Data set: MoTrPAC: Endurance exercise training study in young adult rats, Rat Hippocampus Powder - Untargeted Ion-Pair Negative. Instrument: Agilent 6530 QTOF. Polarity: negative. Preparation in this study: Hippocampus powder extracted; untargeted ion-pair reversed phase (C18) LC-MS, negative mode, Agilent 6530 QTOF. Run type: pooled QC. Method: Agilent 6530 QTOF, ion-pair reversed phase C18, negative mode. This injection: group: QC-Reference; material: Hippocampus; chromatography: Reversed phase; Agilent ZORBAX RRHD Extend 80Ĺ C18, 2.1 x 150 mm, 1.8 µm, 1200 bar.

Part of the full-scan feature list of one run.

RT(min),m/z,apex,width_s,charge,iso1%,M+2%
13.01,543.027,1.3e3,19,-,-,-
13.02,558.328,3.5e3,5,1,35,-
13.02,428.276,1.6e3,12,-,-,-
13.02,823.047,1.4e3,6,-,-,-
13.02,811.034,1.3e3,9,-,-,-
13.02,833.039,1.3e3,15,1,66,-
13.02,676.023,1.2e3,7,-,-,-
13.02,479.020,1.2e3,14,-,-,-
13.02,684.041,1.1e3,6,-,-,-
13.04,735.040,1.9e3,11,-,-,-
13.04,555.354,1.8e3,6,-,-,-
13.04,637.039,1.7e3,7,-,-,-
13.04,634.038,1.2e3,13,-,-,-
13.04,841.041,1.1e3,14,-,-,-
13.05,581.031,1.7e3,8,-,-,-
13.05,827.042,1.6e3,15,-,-,-
13.05,515.023,1.4e3,9,-,-,-
13.05,805.045,1.3e3,11,-,-,-
13.05,728.040,1.3e3,17,-,-,-
13.05,596.014,1.2e3,8,-,-,-
13.05,580.037,1.1e3,16,-,-,-
13.07,791.040,1.9e3,12,-,-,-
13.09,401.338,2.2e3,7,-,-,-
13.09,905.041,1.4e3,14,-,-,-
13.09,879.034,1.1e3,16,-,-,-
13.09,493.028,1.1e3,16,-,-,-
13.09,836.042,1.1e3,15,-,-,-
13.10,143.108,2.9e3,5,-,-,-
13.10,699.043,2.0e3,26,1,52,105
13.10,531.027,1.6e3,18,-,-,-
13.10,612.025,1.2e3,17,-,-,-
13.10,542.333,1.1e3,4,-,-,-
13.10,861.044,1.1e3,13,-,-,-
13.10,251.096,1.1e3,6,-,-,-
13.12,787.051,1.8e3,17,-,-,-
13.12,385.271,1.6e3,6,-,-,-
13.12,638.036,1.2e3,9,-,-,-
13.12,474.095,1.2e3,7,-,-,-
13.12,471.119,1.2e3,4,-,-,-
13.12,389.116,1.1e3,5,-,-,-
